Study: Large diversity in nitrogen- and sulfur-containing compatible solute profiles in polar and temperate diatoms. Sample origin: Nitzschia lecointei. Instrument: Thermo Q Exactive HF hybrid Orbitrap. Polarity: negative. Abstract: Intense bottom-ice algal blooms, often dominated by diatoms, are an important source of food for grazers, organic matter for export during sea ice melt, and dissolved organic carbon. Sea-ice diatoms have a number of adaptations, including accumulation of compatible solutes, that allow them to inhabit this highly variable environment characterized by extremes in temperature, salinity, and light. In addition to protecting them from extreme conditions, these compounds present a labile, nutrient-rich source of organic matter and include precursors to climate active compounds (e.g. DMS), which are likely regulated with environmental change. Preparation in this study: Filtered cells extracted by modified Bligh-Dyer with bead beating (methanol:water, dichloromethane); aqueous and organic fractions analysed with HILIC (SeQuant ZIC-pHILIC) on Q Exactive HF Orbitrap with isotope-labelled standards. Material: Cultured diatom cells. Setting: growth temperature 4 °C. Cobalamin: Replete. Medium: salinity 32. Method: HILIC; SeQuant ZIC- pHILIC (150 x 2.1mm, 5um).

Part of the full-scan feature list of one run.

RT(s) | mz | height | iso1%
1041 | 96.056 | 1.8e5 | -
1041 | 113.035 | 1.7e5 | -
1042 | 166.062 | 1.6e5 | -
1042 | 96.976 | 8.5e4 | -
1043 | 134.981 | 9.8e4 | -
1044 | 61.017 | 6.2e5 | -
1044 | 61.004 | 2.5e5 | -
1045 | 191.019 | 1.3e5 | -
1046 | 133.040 | 2.4e5 | -
1046 | 188.954 | 1.4e5 | -
1047 | 130.040 | 6.6e5 | -
1047 | 133.051 | 5.9e5 | -
1047 | 150.066 | 5.4e5 | -
1047 | 61.027 | 3.5e5 | -
1047 | 198.078 | 2.8e5 | -
1047 | 146.035 | 2.3e5 | -
1047 | 116.024 | 2.1e5 | -
1047 | 173.083 | 1.9e5 | -
1047 | 108.056 | 1.4e5 | -
1047 | 127.050 | 9.0e4 | -
1048 | 105.935 | 8.6e4 | -
1049 | 122.966 | 1.1e5 | -
1049 | 165.040 | 9.5e4 | -
1050 | 61.009 | 1.9e5 | -
1050 | 140.046 | 1.7e5 | -
1050 | 191.093 | 1.1e5 | -
1051 | 60.869 | 5.6e5 | -
1051 | 76.969 | 2.8e5 | -
1051 | 114.935 | 1.4e5 | -
1051 | 123.019 | 1.0e5 | -
1052 | 91.021 | 1.1e5 | -
1052 | 237.125 | 1.1e5 | -
1053 | 227.450 | 2.1e5 | -
1053 | 152.917 | 9.3e4 | -
1053 | 214.934 | 9.3e4 | -
1054 | 137.940 | 1.3e5 | -
1055 | 246.930 | 1.9e5 | -
1055 | 171.011 | 1.5e5 | -
1057 | 60.869 | 5.3e5 | -
1057 | 60.979 | 2.9e5 | -
1057 | 162.959 | 1.8e5 | -
1057 | 190.073 | 1.4e5 | -
1058 | 61.027 | 2.9e5 | -
1059 | 88.003 | 1.0e5 | -
1060 | 180.958 | 3.4e5 | -
1060 | 64.000 | 1.5e5 | -
1060 | 138.030 | 1.3e5 | -
1060 | 110.043 | 1.3e5 | -
1060 | 96.969 | 1.3e5 | -
1060 | 188.954 | 1.2e5 | -
1060 | 82.029 | 5.2e5 | -
1060 | 214.082 | 2.2e5 | -
1060 | 84.008 | 1.7e5 | -
1060 | 113.035 | 1.3e5 | -
1062 | 99.925 | 2.4e5 | -
1062 | 72.008 | 1.5e5 | -
1062 | 140.046 | 1.4e5 | -
1062 | 61.007 | 1.4e5 | -
1062 | 60.974 | 1.4e5 | -
1063 | 60.947 | 4.1e5 | -
1063 | 61.036 | 3.5e5 | -
1063 | 112.998 | 1.5e5 | -
1064 | 131.035 | 7.0e5 | -
1064 | 118.040 | 6.5e5 | -
1064 | 163.062 | 6.2e5 | -
1064 | 119.024 | 2.7e5 | -
1064 | 190.073 | 2.0e5 | -
1064 | 173.082 | 1.8e5 | -
1064 | 227.454 | 1.5e5 | -
1064 | 165.040 | 1.3e5 | -
1064 | 134.071 | 1.1e5 | -
1065 | 198.078 | 1.9e5 | -
1065 | 228.070 | 1.0e5 | -
1066 | 191.019 | 1.4e5 | -
1066 | 115.075 | 1.2e5 | -
1067 | 60.967 | 6.9e5 | -
1067 | 190.974 | 9.7e4 | -
1068 | 238.949 | 1.9e5 | -
1069 | 146.072 | 2.1e5 | -
1069 | 120.019 | 1.6e5 | -
1069 | 123.901 | 1.1e5 | -
1070 | 133.040 | 2.2e5 | -
1071 | 191.094 | 1.5e5 | -
1072 | 222.915 | 1.4e5 | -
1072 | 234.923 | 1.1e5 | -
1073 | 157.051 | 5.8e5 | -
1073 | 159.067 | 5.6e5 | -
1073 | 175.062 | 4.4e5 | -
1073 | 90.009 | 4.1e5 | -
1073 | 172.062 | 3.2e5 | -
1073 | 121.040 | 3.1e5 | -
1073 | 116.024 | 2.5e5 | -
1073 | 146.035 | 2.0e5 | -
1073 | 123.019 | 1.7e5 | -
1073 | 150.030 | 1.7e5 | -
1073 | 135.055 | 1.6e5 | -
1073 | 113.035 | 1.3e5 | -
1074 | 122.035 | 7.3e5 | -
1074 | 110.035 | 4.1e5 | -
1074 | 107.043 | 3.7e5 | -
1074 | 138.066 | 3.0e5 | -
1074 | 100.039 | 1.4e5 | -
1074 | 128.034 | 1.4e5 | -
1075 | 202.073 | 2.6e5 | -
1075 | 84.008 | 1.4e5 | -
1075 | 96.969 | 1.2e5 | -
1075 | 191.057 | 1.2e5 | -
1075 | 161.083 | 1.0e5 | -
1075 | 188.057 | 8.4e4 | -
1076 | 188.954 | 1.2e5 | -
1076 | 143.107 | 1.2e5 | -
1076 | 111.008 | 1.2e5 | -
1077 | 113.023 | 1.1e5 | -
1078 | 203.094 | 1.1e5 | -
1078 | 142.040 | 8.7e4 | -
1079 | 61.027 | 3.0e5 | -
1079 | 61.005 | 2.6e5 | -
1079 | 227.449 | 1.9e5 | -
1079 | 280.906 | 1.6e5 | -
1080 | 337.906 | 1.5e5 | -
1080 | 134.981 | 1.2e5 | -
1080 | 89.013 | 2.2e5 | -
1081 | 61.018 | 3.0e5 | -
1081 | 60.979 | 2.3e5 | -
1081 | 173.083 | 1.7e5 | -
1081 | 112.998 | 1.6e5 | -
1082 | 214.080 | 2.3e5 | -
1084 | 173.046 | 2.2e5 | -
1084 | 61.010 | 1.4e5 | -
1084 | 188.954 | 1.2e5 | -
1086 | 88.003 | 1.1e5 | -
1087 | 166.061 | 2.1e5 | -
1087 | 87.019 | 1.5e5 | -
1087 | 100.039 | 1.4e5 | -
1088 | 113.023 | 1.2e5 | -
1088 | 148.952 | 8.4e4 | -
1089 | 81.045 | 7.4e5 | -
1089 | 65.997 | 7.2e5 | -
1089 | 107.024 | 7.1e5 | -
1089 | 82.040 | 6.1e5 | -
1089 | 95.024 | 5.8e5 | -
1089 | 150.066 | 5.4e5 | -
1089 | 110.035 | 5.2e5 | -
1089 | 108.019 | 4.7e5 | -
1089 | 124.051 | 4.4e5 | -
1089 | 97.040 | 4.1e5 | -
1089 | 125.035 | 4.1e5 | -
1089 | 111.019 | 3.8e5 | -
1089 | 93.008 | 3.5e5 | -
1089 | 114.019 | 3.4e5 | -
1089 | 61.027 | 3.2e5 | -
1089 | 96.008 | 2.6e5 | -
1089 | 123.019 | 2.0e5 | -
1089 | 152.046 | 1.9e5 | -
1089 | 150.030 | 1.8e5 | -
1089 | 134.071 | 1.7e5 | -
1089 | 96.056 | 1.7e5 | -
1089 | 110.024 | 1.7e5 | -
1089 | 84.019 | 1.7e5 | -
1089 | 164.046 | 1.6e5 | -
1089 | 128.034 | 1.6e5 | -
1089 | 139.050 | 1.5e5 | -
1089 | 113.035 | 1.4e5 | -
1089 | 191.057 | 1.2e5 | -
1089 | 158.934 | 9.2e4 | -
1090 | 72.008 | 1.5e5 | -
1090 | 166.054 | 1.4e5 | -
1090 | 249.970 | 1.4e5 | -
1090 | 191.019 | 1.1e5 | -
1091 | 143.107 | 1.9e5 | -
1091 | 140.046 | 1.9e5 | -
1092 | 214.080 | 2.1e5 | -
1092 | 201.078 | 8.6e4 | -
1094 | 145.097 | 5.2e5 | -
1094 | 227.450 | 2.2e5 | -
1095 | 60.869 | 6.5e5 | -
1095 | 61.115 | 6.4e5 | -
1095 | 162.959 | 1.0e5 | -
1096 | 165.040 | 1.0e5 | -
1097 | 61.005 | 2.3e5 | -
1098 | 84.008 | 1.7e5 | -
1098 | 96.969 | 1.6e5 | -
1098 | 122.967 | 1.5e5 | -
1099 | 61.998 | 2.3e5 | -
1099 | 64.000 | 1.7e5 | -
1100 | 152.046 | 1.9e5 | -
1100 | 95.979 | 1.2e5 | -
1100 | 123.901 | 1.3e5 | -
1100 | 112.998 | 1.2e5 | -
1102 | 173.046 | 1.6e5 | -
1102 | 72.992 | 1.3e5 | -
1103 | 119.024 | 1.6e5 | -
1103 | 133.059 | 1.5e5 | -
1103 | 134.071 | 1.3e5 | -
1104 | 60.979 | 2.1e5 | -
1104 | 146.072 | 1.8e5 | -
1105 | 61.005 | 2.7e5 | -
1105 | 198.078 | 2.7e5 | -
1105 | 166.062 | 1.8e5 | -
1105 | 176.932 | 1.8e5 | -
1106 | 115.075 | 1.2e5 | -
1108 | 172.976 | 2.1e5 | -
1109 | 117.018 | 1.5e5 | -
1110 | 61.036 | 3.6e5 | -
1110 | 238.949 | 1.5e5 | -
1111 | 158.008 | 4.8e5 | -
1111 | 87.008 | 3.2e5 | -
1112 | 337.907 | 1.7e5 | -
1112 | 171.011 | 1.2e5 | -
1114 | 61.027 | 3.1e5 | -
1114 | 214.080 | 2.4e5 | -
1115 | 108.019 | 4.9e5 | -
1115 | 125.035 | 4.0e5 | -
1115 | 149.046 | 3.6e5 | -
1115 | 138.066 | 3.5e5 | -
1115 | 173.083 | 2.6e5 | -
1115 | 202.073 | 2.0e5 | -
1115 | 152.046 | 2.0e5 | -
1115 | 96.969 | 1.8e5 | -
1115 | 179.057 | 1.8e5 | -
1115 | 164.046 | 1.8e5 | -
1115 | 139.050 | 1.7e5 | -
1115 | 135.055 | 1.6e5 | -
1117 | 283.265 | 2.0e5 | -
1117 | 166.054 | 1.6e5 | -
1118 | 107.043 | 4.1e5 | -
1118 | 144.056 | 2.1e5 | -
1118 | 94.029 | 1.7e5 | -
1118 | 188.057 | 1.4e5 | -
1118 | 203.094 | 1.1e5 | -
1120 | 60.979 | 2.4e5 | -
1120 | 249.970 | 1.1e5 | -
1120 | 60.957 | 3.1e5 | -
1120 | 198.078 | 2.2e5 | -
1120 | 133.059 | 1.7e5 | -
1120 | 133.040 | 1.7e5 | -
1122 | 130.040 | 6.6e5 | -
1122 | 118.040 | 5.9e5 | -
1122 | 89.013 | 1.7e5 | -
1123 | 61.009 | 1.7e5 | -
1124 | 61.002 | 5.2e5 | -
1124 | 76.003 | 1.7e5 | -
1124 | 100.039 | 1.4e5 | -
1124 | 161.082 | 1.1e5 | -
1125 | 80.011 | 1.1e5 | -
1125 | 111.008 | 6.7e4 | -
1126 | 110.043 | 1.3e5 | -
1127 | 96.969 | 1.5e5 | -
1127 | 73.028 | 1.2e5 | -
1128 | 115.075 | 1.2e5 | -
1129 | 227.447 | 1.9e5 | -
1129 | 128.034 | 1.2e5 | -
1130 | 156.077 | 2.0e5 | -
1130 | 157.123 | 1.9e5 | -
1130 | 110.035 | 5.4e5 | -
1130 | 189.078 | 3.7e5 | -
1130 | 119.024 | 3.0e5 | -
1130 | 116.024 | 2.3e5 | -
1130 | 213.084 | 2.0e5 | -
1130 | 67.029 | 1.9e5 | -
1130 | 84.008 | 1.4e5 | -
1130 | 139.050 | 1.4e5 | -
1130 | 96.056 | 1.3e5 | -
1131 | 195.086 | 4.2e5 | -
1131 | 369.198 | 1.4e5 | -
1132 | 60.979 | 2.9e5 | -
1132 | 172.957 | 1.3e5 | -
1133 | 228.070 | 8.5e4 | -
1134 | 60.982 | 5.8e5 | -
1134 | 60.957 | 3.2e5 | -
1136 | 61.003 | 4.5e5 | -
1136 | 61.004 | 2.0e5 | -
1136 | 135.944 | 1.6e5 | -
1136 | 174.101 | 1.2e5 | -
1136 | 157.012 | 1.1e5 | -
1137 | 121.028 | 1.6e5 | -
1137 | 118.941 | 1.4e5 | -
1137 | 128.034 | 1.3e5 | -
1138 | 229.062 | 1.7e5 | -
1138 | 235.079 | 1.4e5 | -
1139 | 60.869 | 6.0e5 | -
1139 | 166.054 | 1.4e5 | -
1140 | 253.077 | 1.9e5 | -
1143 | 178.060 | 1.7e5 | -
1144 | 88.003 | 1.2e5 | -
1144 | 249.970 | 1.2e5 | -
1145 | 107.024 | 5.3e5 | -
1145 | 66.009 | 5.2e5 | -
1145 | 133.051 | 5.1e5 | -
1145 | 90.009 | 4.9e5 | -
1145 | 171.067 | 4.7e5 | -
1145 | 175.062 | 4.4e5 | -
1145 | 124.051 | 3.7e5 | -
1145 | 138.066 | 3.0e5 | -
1145 | 93.008 | 3.0e5 | -
1145 | 190.073 | 3.0e5 | -
1145 | 202.073 | 3.0e5 | -
1145 | 137.035 | 2.7e5 | -
1145 | 173.046 | 2.4e5 | -
1145 | 164.046 | 2.3e5 | -
1145 | 150.030 | 1.9e5 | -
1145 | 216.089 | 1.9e5 | -
1145 | 152.046 | 1.5e5 | -
1145 | 134.071 | 1.5e5 | -
1145 | 117.018 | 1.4e5 | -
1145 | 143.107 | 1.2e5 | -
1145 | 76.987 | 1.2e5 | -
1145 | 196.058 | 8.7e4 | -
1146 | 119.024 | 2.3e5 | -
1146 | 94.029 | 1.9e5 | -
1146 | 158.046 | 1.4e5 | -
1146 | 107.037 | 1.3e5 | -
1146 | 112.998 | 1.3e5 | -
1146 | 174.067 | 1.2e5 | -
1146 | 100.039 | 1.1e5 | -
1148 | 61.027 | 3.1e5 | -
1152 | 128.034 | 1.9e5 | -
1152 | 123.019 | 1.6e5 | -
1152 | 108.039 | 1.3e5 | -
1153 | 90.009 | 3.1e5 | -
1153 | 61.998 | 2.4e5 | -
1153 | 160.051 | 2.3e5 | -
1153 | 146.035 | 2.3e5 | -
1153 | 172.062 | 1.9e5 | -
1153 | 115.075 | 1.4e5 | -
1153 | 166.054 | 9.5e4 | -
1154 | 118.040 | 6.9e5 | -
1154 | 65.997 | 5.8e5 | -
1154 | 108.019 | 4.1e5 | -
1154 | 69.008 | 3.3e5 | -
1154 | 67.029 | 2.8e5 | -
1154 | 140.046 | 2.2e5 | -
1154 | 127.050 | 2.0e5 | -
1154 | 96.056 | 1.9e5 | -
1154 | 139.050 | 1.9e5 | -
1154 | 110.024 | 1.8e5 | -
1154 | 113.035 | 1.8e5 | -
1154 | 135.055 | 1.7e5 | -
1154 | 134.071 | 1.5e5 | -
1154 | 112.039 | 1.3e5 | -
1154 | 135.019 | 9.4e4 | -
1156 | 238.949 | 1.4e5 | -
1156 | 141.001 | 1.3e5 | -
1157 | 60.957 | 2.3e5 | -
1157 | 176.932 | 1.2e5 | -
1157 | 134.981 | 9.7e4 | -
1157 | 88.003 | 9.7e4 | -
1159 | 72.992 | 1.9e5 | -
1159 | 61.010 | 1.3e5 | -
1159 | 188.954 | 1.1e5 | -
1160 | 227.446 | 2.1e5 | -
1160 | 213.073 | 2.0e5 | -
1160 | 95.979 | 1.2e5 | -
1160 | 222.915 | 1.2e5 | -
1161 | 138.030 | 1.4e5 | -
1161 | 145.097 | 9.2e4 | -
1163 | 85.028 | 7.0e4 | -
1164 | 60.869 | 5.4e5 | -
1164 | 60.978 | 2.3e5 | -
1164 | 61.009 | 1.6e5 | -
1165 | 73.028 | 1.2e5 | -
1165 | 249.970 | 1.2e5 | -
1167 | 89.013 | 1.6e5 | -
1167 | 201.078 | 1.3e5 | -
1167 | 100.003 | 1.0e5 | -
1167 | 135.067 | 8.7e4 | -
1168 | 143.107 | 1.1e5 | -
1168 | 111.008 | 8.8e4 | -
1169 | 585.323 | 3.2e5 | -
1169 | 115.039 | 1.6e5 | -
1169 | 101.060 | 9.5e4 | -
1171 | 61.027 | 3.2e5 | -
1171 | 171.012 | 1.3e5 | -
1172 | 227.449 | 1.9e5 | -
1173 | 133.051 | 5.7e5 | -
1173 | 90.009 | 3.5e5 | -
1173 | 160.051 | 3.0e5 | -
1173 | 150.030 | 2.5e5 | -
1173 | 133.059 | 1.8e5 | -
1173 | 98.035 | 1.4e5 | -
1173 | 89.023 | 1.3e5 | -
1173 | 158.046 | 1.3e5 | -
1173 | 91.021 | 1.0e5 | -
1174 | 195.086 | 1.5e5 | -
1175 | 166.054 | 1.3e5 | -
1176 | 61.005 | 2.7e5 | -
1176 | 60.974 | 1.4e5 | -
1176 | 337.906 | 1.4e5 | -
1176 | 162.959 | 1.2e5 | -
1177 | 214.082 | 1.9e5 | -
1177 | 61.003 | 3.1e5 | -
1177 | 115.003 | 8.1e4 | -
1180 | 61.017 | 4.9e5 | -
1181 | 60.967 | 6.7e5 | -
1181 | 64.000 | 1.5e5 | -
1182 | 117.018 | 1.9e5 | -
1182 | 88.003 | 1.1e5 | -
1183 | 72.008 | 1.5e5 | -
1185 | 60.979 | 2.7e5 | -
1185 | 457.264 | 1.1e5 | -
